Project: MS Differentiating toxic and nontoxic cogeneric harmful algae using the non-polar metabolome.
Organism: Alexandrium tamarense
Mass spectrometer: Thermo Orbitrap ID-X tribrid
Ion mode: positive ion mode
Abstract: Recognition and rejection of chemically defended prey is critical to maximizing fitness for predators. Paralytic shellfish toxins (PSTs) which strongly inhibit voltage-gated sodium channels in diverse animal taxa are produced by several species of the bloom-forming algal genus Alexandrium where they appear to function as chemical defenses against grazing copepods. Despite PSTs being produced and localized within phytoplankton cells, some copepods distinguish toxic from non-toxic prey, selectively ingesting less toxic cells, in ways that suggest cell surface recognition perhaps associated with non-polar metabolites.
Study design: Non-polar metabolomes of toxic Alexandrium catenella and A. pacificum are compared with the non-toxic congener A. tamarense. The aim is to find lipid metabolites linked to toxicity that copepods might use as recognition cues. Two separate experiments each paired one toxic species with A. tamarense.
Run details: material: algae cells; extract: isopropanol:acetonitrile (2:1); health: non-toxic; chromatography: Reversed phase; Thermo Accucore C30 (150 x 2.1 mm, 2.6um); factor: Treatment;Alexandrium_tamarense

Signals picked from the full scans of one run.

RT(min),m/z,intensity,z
7.76,745.632,6.0e5,1
7.76,940.687,5.7e5,-
7.76,950.729,4.1e5,-
7.77,880.739,1.5e6,1
7.77,173.448,1.1e6,-
7.77,964.833,1.1e6,-
7.77,986.817,8.5e5,1
7.77,1022.817,7.3e5,-
7.77,850.786,6.7e5,-
7.77,982.785,6.0e5,1
7.77,961.805,5.6e5,-
7.77,1000.833,5.3e5,-
7.78,1472.093,2.1e6,1
7.78,1435.158,9.5e5,1
7.79,1498.109,2.9e6,1
7.79,914.808,3.9e5,-
7.80,1134.870,2.6e6,1
7.80,1439.444,1.2e6,1
7.80,1597.022,9.6e5,1
7.80,848.771,9.1e5,-
7.80,1748.400,6.4e5,1
7.80,1694.432,5.9e5,-
7.80,1421.039,5.9e5,1
7.80,1698.384,5.3e5,1
7.80,673.599,3.7e5,-
7.81,844.730,2.7e6,-
7.81,820.739,2.4e6,1
7.81,1623.037,1.7e6,1
7.81,1599.440,8.6e5,1
7.81,1139.825,5.7e5,1
7.81,1643.509,5.6e5,1
7.81,1836.239,4.9e5,1
7.81,1614.455,4.5e5,1
7.81,1567.382,3.9e5,1
7.82,492.405,2.6e6,1
7.82,458.420,6.2e5,-
7.82,1091.883,4.7e5,-
7.83,1104.896,4.4e5,1
7.84,847.679,1.2e6,1
7.84,1025.757,9.9e5,1
7.84,1046.817,7.9e5,1
7.84,1487.200,5.5e5,1
7.85,1557.135,1.2e6,1
7.85,413.266,6.8e5,-
7.85,1141.840,5.2e5,1
7.85,932.770,5.1e5,1
7.85,436.342,4.9e5,1
7.85,750.559,3.9e5,1
7.86,1148.864,2.7e6,1
7.86,975.741,1.7e6,1
7.86,925.726,1.6e6,1
7.86,856.739,1.3e6,1
7.86,991.852,1.1e6,-
7.86,1586.161,1.1e6,1
7.86,904.775,6.1e5,1
7.86,999.819,5.0e5,-
7.86,906.755,2.4e6,1
7.86,1136.885,1.5e6,-
7.86,1040.864,1.4e6,-
7.86,1054.880,9.1e5,1
7.86,1161.889,7.3e5,1
7.86,949.805,6.2e5,-
7.86,998.818,4.5e5,-
7.86,1642.247,3.7e5,1
7.87,849.694,3.5e6,1
7.87,1072.833,1.3e6,1
7.87,830.724,8.8e5,-
7.87,876.765,6.4e5,-
7.87,754.729,3.9e5,-
7.87,1776.432,3.7e5,-
7.89,1624.368,3.1e6,1
7.89,873.774,1.2e6,1
7.89,1650.383,8.4e5,-
7.89,1659.082,7.0e5,1
7.89,892.670,3.9e5,-
7.89,840.656,3.8e5,-
7.90,847.748,2.5e6,1
7.90,900.713,2.4e6,1
7.90,1651.387,1.5e6,1
7.90,1137.889,1.2e6,1
7.90,573.488,8.4e5,-
7.90,861.774,7.9e5,-
7.90,955.842,7.2e5,-
7.90,900.799,7.1e5,-
7.90,901.805,6.5e5,-
7.90,927.784,5.2e5,-
7.91,922.786,3.2e6,1
7.91,874.786,3.0e6,1
7.91,1674.384,2.2e6,1
7.91,1700.399,1.7e6,1
7.91,523.472,1.6e6,1
7.91,173.449,1.4e6,-
7.91,859.750,1.0e6,1
7.91,1643.413,8.4e5,1
7.91,549.488,6.6e5,-
7.91,1850.606,4.6e5,-
7.91,936.802,4.6e5,-
7.92,1724.399,1.1e6,1
7.92,1160.885,8.9e5,-
7.92,839.653,8.3e5,-
7.92,545.456,7.8e5,-
7.92,910.786,7.5e5,1
7.92,801.698,5.7e5,-
7.92,915.684,4.1e5,-
7.92,1487.112,4.0e5,-
7.93,912.802,2.6e6,-
7.93,924.801,2.2e6,1
7.93,1512.462,1.5e6,1
7.93,536.438,1.4e6,1
7.93,898.767,1.2e6,-
7.93,860.771,1.0e6,-
7.93,1693.428,9.1e5,1
7.93,1112.885,8.9e5,1
7.93,1750.415,7.8e5,1
7.93,951.821,7.6e5,-
7.93,754.692,6.7e5,-
7.93,783.683,6.7e5,-
7.93,926.781,6.1e5,-
7.93,941.682,4.2e5,-
7.94,1600.177,1.3e6,1
7.94,1501.216,8.4e5,-
7.94,889.668,4.3e5,-
7.95,926.817,1.5e6,1
7.95,173.448,9.8e5,-
7.95,780.708,5.9e5,-
7.95,831.727,5.2e5,-
7.96,1771.475,2.1e6,1
7.96,1174.880,1.2e6,1
7.96,1797.491,1.1e6,1
7.96,1749.479,9.8e5,-
7.96,954.791,9.1e5,1
7.96,1717.527,8.3e5,1
7.96,686.612,5.5e5,-
7.96,1716.527,4.2e5,-
7.97,766.650,2.3e6,1
7.97,898.786,2.0e6,-
7.97,1727.417,1.4e6,1
7.97,1777.434,9.8e5,1
7.97,1502.219,7.2e5,1
7.97,1850.525,6.0e5,1
7.97,1016.864,1.1e6,1
7.97,976.833,9.5e5,-
7.97,1850.254,7.8e5,1
7.97,962.817,6.1e5,1
7.97,975.821,4.2e5,-
7.98,1823.507,1.7e6,1
7.98,806.724,1.1e6,1
7.98,1030.880,9.7e5,1
7.98,1828.462,6.6e5,1
7.98,1055.883,3.8e5,-
7.98,1802.447,3.7e5,1
7.99,941.700,9.0e5,1
7.99,951.741,8.4e5,1
7.99,993.713,4.6e5,-
7.99,969.774,4.5e5,-
8.00,1162.901,1.8e6,1
8.00,458.420,6.2e5,-
8.00,932.770,5.4e5,-
8.01,479.392,1.7e6,-
8.01,1186.901,1.3e6,1
8.01,945.774,6.8e5,-
8.01,1165.918,4.1e5,-
8.01,976.745,3.8e5,-
8.02,1643.087,1.2e6,1
8.02,902.760,1.1e6,1
8.02,1753.433,5.8e5,-
8.02,1778.233,5.3e5,1
8.03,1114.901,6.8e5,1
8.03,413.266,6.6e5,-
8.03,980.863,5.4e5,-
8.03,1526.140,4.3e5,1
8.03,891.684,4.0e5,-
8.04,899.790,1.6e6,1
8.04,1138.901,1.2e6,1
8.04,856.739,7.2e5,1
8.04,1702.415,6.5e5,1
8.04,1676.400,6.0e5,1
8.04,901.726,6.0e5,1
8.04,436.342,4.6e5,-
8.04,886.786,3.9e5,1
8.05,1697.460,1.0e6,1
8.05,1671.444,9.8e5,1
8.05,967.852,6.0e5,1
8.05,865.669,5.8e5,1
8.05,750.559,4.1e5,-
8.06,972.802,3.5e6,1
8.06,1022.817,1.7e6,1
8.06,873.774,1.4e6,-
8.06,1189.920,1.3e6,-
8.06,1747.476,9.5e5,1
8.06,968.770,6.1e5,-
8.06,1164.916,5.1e5,-
8.06,1270.974,4.5e5,1
8.06,1586.481,4.5e5,1
8.07,492.405,2.3e6,1
8.07,908.770,2.1e6,1
8.07,964.833,1.6e6,1
8.07,906.791,1.2e6,1
8.07,978.849,1.2e6,1
8.07,900.713,7.6e5,-
8.07,1205.851,7.3e5,1
8.07,1193.871,4.9e5,1
8.07,1155.835,4.7e5,1
8.07,1285.993,4.4e5,-
8.07,1087.873,3.7e5,-
8.08,832.739,3.1e6,1
8.08,956.807,2.9e6,1
8.08,1621.429,1.0e6,1
8.08,858.755,9.3e5,1
8.08,1627.388,8.4e5,1
8.08,1648.448,4.9e5,-
8.08,1720.467,2.9e6,-
8.08,948.793,2.9e6,1
8.08,549.488,7.9e5,1
8.08,867.666,6.0e5,-
8.08,1652.399,3.9e5,1
8.08,1501.128,3.7e5,-
8.09,882.755,2.8e6,1
8.09,850.786,7.0e5,1
8.09,836.770,5.5e5,1
8.09,1595.414,4.4e5,1
8.10,996.802,3.6e6,1
8.10,797.733,2.9e6,1
8.10,1545.398,2.2e6,1
8.10,1188.916,2.0e6,-
8.10,1571.413,2.0e6,1
8.10,1550.353,1.7e6,1
8.10,1576.368,1.4e6,1
8.10,1519.382,1.2e6,1
8.10,495.441,7.0e5,1
8.10,1524.337,6.4e5,1
8.10,815.653,5.4e5,1
8.10,810.755,5.0e5,-
8.10,798.736,4.9e5,-
8.10,1158.985,3.8e5,1
8.12,1456.257,1.2e6,1
8.12,523.472,7.0e5,1
8.12,1602.382,3.7e5,1
8.13,1477.317,2.7e6,1
8.13,1482.273,1.4e6,1
8.13,1597.427,6.3e5,1
8.14,1451.302,2.7e6,1
8.14,928.776,3.9e5,1
8.15,756.690,3.5e6,1
8.15,742.675,1.5e6,1
8.15,741.654,1.0e6,1
8.15,1082.911,6.6e5,1
8.15,1579.364,6.5e5,1
8.15,1069.899,6.0e5,-
8.15,918.840,5.3e5,-
8.15,1068.895,4.9e5,-
8.15,714.643,4.3e5,-
8.15,944.770,4.2e5,-
8.16,1508.288,2.6e6,1
8.16,727.638,2.4e6,1
8.16,1074.848,2.2e6,1
8.16,1529.348,1.9e6,1
8.16,848.771,1.7e6,1
8.16,1387.224,1.3e6,-
8.16,1090.904,1.2e6,1
8.16,1534.304,9.9e5,1
8.16,721.557,6.6e5,-
8.16,1649.460,6.3e5,1
8.16,1133.930,5.3e5,-
8.16,1553.354,4.6e5,1
8.16,1681.411,4.1e5,1
8.17,825.694,3.6e6,1
8.17,726.643,1.2e6,1
8.17,1623.444,1.1e6,1
8.17,1024.833,6.5e5,-
8.17,1003.773,6.3e5,1
8.17,1660.500,5.9e5,1
8.17,1062.870,5.7e5,1
8.17,1731.427,5.0e5,1
8.17,1165.920,4.4e5,-
8.17,1489.085,4.2e5,-
8.18,173.449,8.6e5,-
8.18,1118.911,6.9e5,1
8.18,1086.869,4.8e5,-
8.19,1132.927,6.6e5,-
8.19,1095.859,5.4e5,1
8.19,893.682,4.4e5,-
8.20,1053.788,8.4e5,1
8.20,1202.911,8.9e5,1
8.20,1114.901,7.4e5,-
8.20,1214.932,5.3e5,1
8.20,722.560,4.2e5,-
8.20,1065.889,3.8e5,-
8.21,1794.485,2.3e6,1
8.21,1191.936,8.1e5,1
8.21,413.266,6.9e5,-
8.21,1555.364,6.6e5,1
8.21,1560.319,6.1e5,1
8.21,1628.059,4.5e5,1
8.21,472.436,4.4e5,-
8.21,1584.098,4.3e5,1
8.22,1866.564,8.1e5,-
8.22,1868.562,3.9e5,1
8.22,1821.496,3.7e5,1
8.23,877.726,3.0e6,1
8.23,1606.384,3.9e5,-
8.24,904.776,1.9e6,1
8.24,901.805,1.3e6,-
8.24,972.802,8.8e5,1
8.24,1706.447,5.0e5,-
8.24,1167.936,4.8e5,-
8.25,950.816,2.1e6,-
8.25,1707.450,1.1e6,1
8.25,1190.932,9.9e5,-
8.25,573.488,8.0e5,1
8.25,952.823,6.8e5,-
8.25,919.698,6.1e5,-
8.25,1126.880,5.2e5,1
8.26,900.802,1.4e6,-
8.26,1756.462,1.3e6,1
8.26,929.748,1.3e6,1
8.26,1141.920,1.1e6,1
8.26,1646.278,7.7e5,1
8.26,577.519,5.0e5,-
8.27,1701.491,3.5e6,1
8.27,1827.538,2.4e6,1
8.27,978.849,1.3e6,1
8.27,1680.431,1.2e6,1
8.27,1088.885,1.1e6,1
8.27,1806.478,9.4e5,-
8.27,888.802,8.7e5,1
8.27,887.782,8.3e5,1
8.27,1808.484,7.0e5,1
8.27,928.833,6.2e5,1
8.27,867.684,6.1e5,-
8.27,1784.482,5.0e5,-
8.27,1166.932,4.3e5,-
8.27,1833.497,4.2e5,-
8.27,1651.465,4.0e5,-
8.27,829.728,3.9e5,-
8.28,551.503,1.2e6,1
8.28,910.786,6.4e5,1
8.28,856.775,6.2e5,1
8.29,874.786,3.6e6,1
8.29,902.817,2.2e6,1
8.29,951.820,2.1e6,1
8.29,1730.447,1.6e6,1
8.29,173.448,1.3e6,-
8.29,1850.610,4.8e5,-
8.29,964.833,4.8e5,1
8.29,937.796,4.4e5,1
8.29,811.711,3.8e5,-
8.29,913.797,3.7e5,-
8.30,928.744,3.2e6,-
8.30,871.759,1.5e6,-
8.30,1807.481,1.4e6,-
8.30,173.449,1.1e6,-
8.30,1780.462,1.1e6,1
8.30,808.739,7.7e5,1
8.30,1739.516,6.7e5,-
8.30,623.504,5.0e5,-
8.30,372.319,3.9e5,-
8.30,943.715,3.8e5,-
8.31,938.817,8.8e5,1
8.31,926.809,1.1e6,-
8.31,1734.519,6.1e5,1
8.31,969.713,5.9e5,1
8.32,1152.895,2.5e6,1
8.32,917.700,8.8e5,-
8.32,1216.948,5.7e5,1
8.32,908.807,5.4e5,1
8.33,1000.832,6.8e5,-
8.33,1240.948,4.1e5,1
8.34,1897.516,6.2e5,1
8.34,1939.583,4.9e5,1
8.35,1868.504,1.5e6,1
8.35,1192.948,1.2e6,1
8.35,834.755,1.1e6,1
8.35,1058.911,3.7e5,1
8.36,953.757,2.3e6,1
8.36,998.817,1.2e6,1
8.36,979.773,8.6e5,1
8.36,1044.896,6.0e5,1
8.36,1197.903,3.7e5,1
8.37,1018.880,1.4e6,1
8.37,1032.896,1.2e6,1
8.38,1142.932,1.0e6,1
8.38,436.342,5.6e5,-
8.38,301.141,5.4e5,1
8.41,413.266,1.4e6,1
8.41,1126.880,6.1e5,1
8.41,732.600,4.7e5,1
8.42,929.757,1.2e6,1
8.42,903.742,1.2e6,1
8.42,994.880,9.3e5,1
8.42,968.864,8.8e5,1
8.42,1005.788,8.6e5,1
8.42,956.864,8.4e5,1
8.42,1008.896,7.0e5,1
8.42,982.880,5.9e5,1
8.42,1095.856,5.7e5,1
8.42,1070.911,4.5e5,1
8.42,1242.963,3.8e5,1
8.43,877.726,1.5e6,1
8.43,942.849,9.9e5,1
